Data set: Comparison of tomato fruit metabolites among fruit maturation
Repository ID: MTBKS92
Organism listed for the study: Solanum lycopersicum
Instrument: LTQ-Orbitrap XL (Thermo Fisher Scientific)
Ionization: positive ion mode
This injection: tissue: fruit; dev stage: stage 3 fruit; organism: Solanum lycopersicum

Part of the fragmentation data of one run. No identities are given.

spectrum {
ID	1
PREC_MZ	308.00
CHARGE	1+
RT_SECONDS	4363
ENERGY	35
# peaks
174.73   2 | 179.92   2 | 201.93   12 | 207.95   2 | 209.06   4 | 237.88   1 | 239.86   1 | 243.95   50
245.05   8 | 265.82   41 | 266.87   1 | 279.92   83 | 280.95   3 | 289.40   1 | 290.05   4 | 291.02   1
307.94   100
}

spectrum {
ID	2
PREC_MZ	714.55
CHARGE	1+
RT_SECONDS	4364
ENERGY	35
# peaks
534.26   20 | 551.94   6 | 612.27   1 | 696.41   100
}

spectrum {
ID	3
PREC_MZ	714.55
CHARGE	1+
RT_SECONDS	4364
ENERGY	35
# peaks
534.31   3 | 535.32   9 | 552.19   1 | 553.15   2 | 697.21   100
}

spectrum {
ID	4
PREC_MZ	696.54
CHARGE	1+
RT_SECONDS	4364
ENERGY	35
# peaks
245.17   4 | 262.10   30 | 272.18   2 | 280.12   2 | 504.28   4 | 516.36   100 | 518.48   14 | 534.24   20
}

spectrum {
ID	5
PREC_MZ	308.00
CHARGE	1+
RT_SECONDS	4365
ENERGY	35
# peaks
105.94   1 | 163.99   1 | 174.85   2 | 201.85   11 | 207.97   3 | 209.03   6 | 222.97   2 | 237.75   1
243.96   47 | 245.00   6 | 265.85   37 | 267.08   1 | 272.15   1 | 279.89   83 | 280.99   2 | 290.00   7
291.03   2 | 307.89   100
}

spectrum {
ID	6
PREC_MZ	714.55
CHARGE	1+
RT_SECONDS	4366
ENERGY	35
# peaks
503.44   1 | 516.38   2 | 533.74   2 | 534.35   15 | 551.17   1 | 551.88   5 | 696.21   100 | 697.23   2
}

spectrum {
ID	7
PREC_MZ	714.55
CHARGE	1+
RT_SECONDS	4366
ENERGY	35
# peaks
396.03   1 | 534.24   3 | 535.24   16 | 551.71   1 | 552.69   3 | 553.34   3 | 696.75   23 | 697.46   100
}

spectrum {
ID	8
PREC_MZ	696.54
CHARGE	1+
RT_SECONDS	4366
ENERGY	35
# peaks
233.08   1 | 245.12   3 | 262.24   30 | 272.17   2 | 280.12   2 | 312.22   1 | 504.34   5 | 516.36   100
518.36   12 | 534.32   24
}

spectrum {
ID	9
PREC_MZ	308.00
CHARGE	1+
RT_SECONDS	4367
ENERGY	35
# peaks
163.93   1 | 174.95   3 | 180.03   1 | 201.85   13 | 208.02   3 | 208.93   5 | 222.80   2 | 237.98   2
243.91   49 | 244.96   8 | 250.11   1 | 265.84   40 | 266.99   1 | 279.89   85 | 281.10   2 | 290.11   7
307.92   100
}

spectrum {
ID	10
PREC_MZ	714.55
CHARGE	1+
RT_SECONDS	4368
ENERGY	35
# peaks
534.24   14 | 551.86   4 | 696.23   100
}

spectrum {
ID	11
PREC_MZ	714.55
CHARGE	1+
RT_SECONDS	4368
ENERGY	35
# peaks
359.71   1 | 516.01   1 | 517.36   1 | 534.78   5 | 535.39   21 | 537.32   2 | 542.65   1 | 552.38   2
553.15   5 | 609.23   2 | 655.34   2 | 657.42   2 | 668.39   2 | 671.19   1 | 680.10   1 | 694.89   1
696.85   30 | 697.45   100 | 698.48   2
}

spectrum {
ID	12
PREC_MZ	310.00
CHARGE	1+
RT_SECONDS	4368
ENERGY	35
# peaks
113.71   1 | 174.82   1 | 176.89   2 | 201.92   4 | 203.94   8 | 207.91   2 | 209.13   3 | 210.17   2
210.99   2 | 224.99   1 | 239.80   1 | 243.93   16 | 245.21   5 | 245.93   31 | 247.00   4 | 267.85   33
268.82   1 | 281.91   84 | 292.10   3 | 309.88   100
}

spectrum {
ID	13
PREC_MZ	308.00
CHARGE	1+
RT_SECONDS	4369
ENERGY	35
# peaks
174.93   2 | 180.04   1 | 202.02   12 | 208.01   4 | 208.94   4 | 222.89   2 | 237.88   1 | 243.91   46
244.97   8 | 265.81   38 | 272.15   1 | 279.90   81 | 281.01   2 | 290.11   6 | 307.90   100
}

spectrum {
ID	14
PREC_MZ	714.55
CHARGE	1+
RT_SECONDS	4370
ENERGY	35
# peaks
533.79   2 | 534.40   12 | 552.02   5 | 696.27   100
}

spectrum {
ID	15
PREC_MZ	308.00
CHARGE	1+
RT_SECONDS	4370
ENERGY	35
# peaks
174.79   2 | 179.86   1 | 201.94   13 | 208.02   4 | 209.00   3 | 243.94   47 | 244.98   6 | 265.81   32
271.91   1 | 279.91   87 | 281.00   1 | 290.11   5 | 290.97   1 | 307.91   100
}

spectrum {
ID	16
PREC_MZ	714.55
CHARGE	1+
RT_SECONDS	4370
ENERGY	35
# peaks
503.32   1 | 534.25   2 | 535.36   9 | 552.37   3 | 553.05   1 | 638.75   1 | 697.27   100
}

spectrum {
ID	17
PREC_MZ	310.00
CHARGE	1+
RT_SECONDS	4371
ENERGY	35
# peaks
113.89   1 | 176.80   2 | 201.91   4 | 203.87   9 | 207.89   3 | 208.99   3 | 209.93   1 | 210.99   1
224.93   1 | 243.91   16 | 245.06   4 | 245.92   31 | 247.00   4 | 264.26   1 | 267.85   40 | 281.90   94
282.75   1 | 292.17   3 | 293.11   1 | 309.90   100
}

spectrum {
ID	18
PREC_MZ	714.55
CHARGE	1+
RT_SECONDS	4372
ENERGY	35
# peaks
534.34   17 | 551.87   9 | 696.31   100
}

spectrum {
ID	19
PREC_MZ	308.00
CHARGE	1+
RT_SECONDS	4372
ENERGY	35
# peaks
174.88   3 | 179.99   1 | 201.89   15 | 208.00   5 | 209.02   4 | 215.91   1 | 222.89   2 | 237.89   2
243.92   47 | 244.93   8 | 265.85   38 | 279.89   85 | 280.94   2 | 290.10   5 | 290.81   1 | 307.98   100
}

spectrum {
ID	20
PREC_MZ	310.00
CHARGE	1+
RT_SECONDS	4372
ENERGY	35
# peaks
114.03   2 | 176.72   1 | 201.85   5 | 203.80   7 | 208.00   2 | 208.98   2 | 209.92   1 | 218.00   2
239.96   1 | 243.93   16 | 245.86   36 | 247.03   4 | 267.79   36 | 268.86   1 | 281.82   98 | 292.08   6
309.93   100
}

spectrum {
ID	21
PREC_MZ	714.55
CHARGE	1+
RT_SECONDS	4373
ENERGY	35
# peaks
384.54   1 | 409.35   1 | 535.24   13 | 547.11   2 | 552.67   11 | 609.32   1 | 629.10   1 | 652.31   1
697.23   100
}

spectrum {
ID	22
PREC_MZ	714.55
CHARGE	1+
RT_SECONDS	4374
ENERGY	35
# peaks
534.27   14 | 551.80   3 | 552.41   2 | 696.27   100
}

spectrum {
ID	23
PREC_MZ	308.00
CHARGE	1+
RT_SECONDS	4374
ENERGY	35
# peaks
174.79   4 | 180.00   1 | 201.92   14 | 207.89   4 | 209.04   5 | 222.90   1 | 238.04   1 | 243.92   49
245.06   7 | 265.75   39 | 271.97   1 | 279.85   86 | 281.08   3 | 290.07   7 | 291.07   2 | 307.91   100
}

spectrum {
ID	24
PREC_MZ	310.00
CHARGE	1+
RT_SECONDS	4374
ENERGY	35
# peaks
176.89   2 | 180.03   1 | 181.96   1 | 201.89   5 | 203.91   10 | 207.92   2 | 209.00   4 | 210.11   1
224.95   2 | 239.99   1 | 243.97   18 | 245.86   35 | 247.00   4 | 267.83   43 | 281.91   91 | 283.01   2
291.13   1 | 291.93   5 | 309.91   100
}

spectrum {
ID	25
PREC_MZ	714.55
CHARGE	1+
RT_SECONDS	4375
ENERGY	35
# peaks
350.06   1 | 409.11   2 | 469.99   2 | 471.92   1 | 534.33   3 | 535.27   13 | 553.24   6 | 555.52   1
568.84   1 | 585.16   1 | 634.03   2 | 635.85   2 | 655.86   1 | 662.44   1 | 668.93   2 | 679.75   2
696.75   7 | 697.41   100
}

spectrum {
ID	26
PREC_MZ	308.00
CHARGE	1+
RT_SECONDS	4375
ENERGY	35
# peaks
174.89   2 | 180.08   2 | 201.82   12 | 207.97   4 | 208.97   5 | 215.87   1 | 223.01   1 | 243.91   50
244.91   6 | 265.88   38 | 279.90   86 | 280.96   2 | 289.27   1 | 290.09   5 | 291.02   1 | 307.92   100
}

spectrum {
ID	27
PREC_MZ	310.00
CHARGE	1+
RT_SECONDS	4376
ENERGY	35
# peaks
113.73   1 | 176.72   2 | 201.86   4 | 203.84   8 | 207.99   2 | 208.97   2 | 210.04   1 | 211.00   2
224.91   2 | 239.92   1 | 241.91   1 | 243.93   18 | 245.84   34 | 246.92   4 | 263.98   1 | 267.82   39
268.98   1 | 281.93   88 | 283.01   1 | 292.05   5 | 309.88   100
}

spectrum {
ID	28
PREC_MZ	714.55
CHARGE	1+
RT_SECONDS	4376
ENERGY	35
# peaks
534.23   12 | 552.17   3 | 696.28   100
}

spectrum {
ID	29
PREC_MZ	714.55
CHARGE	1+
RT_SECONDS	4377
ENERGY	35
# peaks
295.21   1 | 337.14   2 | 384.96   2 | 426.97   2 | 451.08   1 | 461.03   1 | 481.36   2 | 500.90   1
517.66   3 | 527.03   1 | 534.13   2 | 535.26   13 | 547.34   2 | 548.73   2 | 552.77   2 | 553.41   1
564.64   2 | 567.27   2 | 609.25   1 | 639.52   1 | 655.40   2 | 671.16   2 | 679.01   4 | 680.04   2
697.31   100 | 698.16   2
}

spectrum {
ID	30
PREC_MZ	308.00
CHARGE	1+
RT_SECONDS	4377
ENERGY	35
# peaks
174.96   3 | 179.97   2 | 201.96   13 | 208.01   5 | 209.03   4 | 222.82   1 | 238.00   1 | 243.95   51
244.99   7 | 265.80   38 | 266.99   1 | 272.12   1 | 279.91   87 | 280.81   3 | 290.03   7 | 307.84   100
}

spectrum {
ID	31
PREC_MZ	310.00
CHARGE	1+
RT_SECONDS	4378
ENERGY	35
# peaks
113.83   1 | 176.91   2 | 181.96   1 | 201.94   4 | 203.81   8 | 207.91   3 | 208.91   2 | 210.11   2
211.07   3 | 239.92   1 | 241.97   1 | 243.99   19 | 245.14   3 | 245.94   32 | 247.00   4 | 267.84   42
268.95   1 | 281.91   91 | 292.07   4 | 309.91   100
}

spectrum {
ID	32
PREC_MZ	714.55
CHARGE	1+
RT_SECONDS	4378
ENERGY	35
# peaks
534.25   11 | 551.51   2 | 552.16   4 | 696.24   100 | 697.05   1
}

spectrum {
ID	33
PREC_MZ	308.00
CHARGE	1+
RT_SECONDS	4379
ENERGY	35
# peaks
174.79   3 | 180.00   2 | 201.90   12 | 207.90   4 | 209.01   5 | 237.82   1 | 243.91   48 | 244.91   8
265.84   39 | 272.30   1 | 279.86   100 | 280.87   2 | 290.01   6 | 290.84   2 | 307.90   95
}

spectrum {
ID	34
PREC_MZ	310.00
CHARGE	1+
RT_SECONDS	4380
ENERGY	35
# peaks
114.01   2 | 174.94   1 | 176.90   1 | 179.97   1 | 201.91   5 | 203.95   9 | 207.89   3 | 208.97   2
209.97   1 | 210.97   1 | 239.82   1 | 241.96   1 | 243.91   17 | 245.85   41 | 246.84   4 | 267.88   40
268.81   1 | 281.87   91 | 282.85   1 | 291.40   1 | 292.08   4 | 293.09   1 | 309.89   100
}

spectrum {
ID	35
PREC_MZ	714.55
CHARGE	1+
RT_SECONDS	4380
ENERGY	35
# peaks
533.84   2 | 534.46   9 | 551.75   2 | 552.42   1 | 696.27   100
}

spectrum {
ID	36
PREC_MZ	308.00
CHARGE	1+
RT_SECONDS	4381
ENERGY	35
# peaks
174.81   2 | 179.99   2 | 201.91   14 | 207.94   3 | 209.00   5 | 243.94   49 | 245.09   7 | 265.83   36
272.25   1 | 279.86   93 | 280.83   2 | 289.47   1 | 290.13   6 | 307.93   100
}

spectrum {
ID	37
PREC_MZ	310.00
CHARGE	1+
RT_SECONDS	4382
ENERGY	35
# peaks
176.87   2 | 201.92   4 | 203.88   9 | 207.89   2 | 209.01   3 | 210.00   1 | 210.91   1 | 224.82   1
239.92   1 | 241.95   1 | 243.97   18 | 244.88   2 | 245.96   33 | 247.00   5 | 267.79   39 | 281.92   91
291.36   1 | 292.14   4 | 309.87   100
}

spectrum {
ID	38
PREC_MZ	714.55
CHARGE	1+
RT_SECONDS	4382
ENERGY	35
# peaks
516.34   1 | 534.32   12 | 552.09   4 | 696.30   100
}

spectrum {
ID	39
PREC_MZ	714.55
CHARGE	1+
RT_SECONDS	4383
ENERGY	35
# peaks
535.20   12 | 547.14   3 | 552.98   4 | 557.38   2 | 612.47   1 | 617.19   1 | 641.53   1 | 654.35   1
659.01   2 | 669.39   2 | 697.32   100
}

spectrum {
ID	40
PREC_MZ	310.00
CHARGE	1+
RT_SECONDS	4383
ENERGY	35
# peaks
174.79   1 | 176.88   2 | 179.97   1 | 201.97   4 | 203.94   9 | 208.12   2 | 209.01   2 | 210.05   2
210.93   1 | 224.84   1 | 241.83   1 | 244.01   17 | 245.91   37 | 247.00   4 | 252.17   1 | 267.94   37
281.90   92 | 282.84   2 | 292.10   5 | 293.18   1 | 309.87   100
}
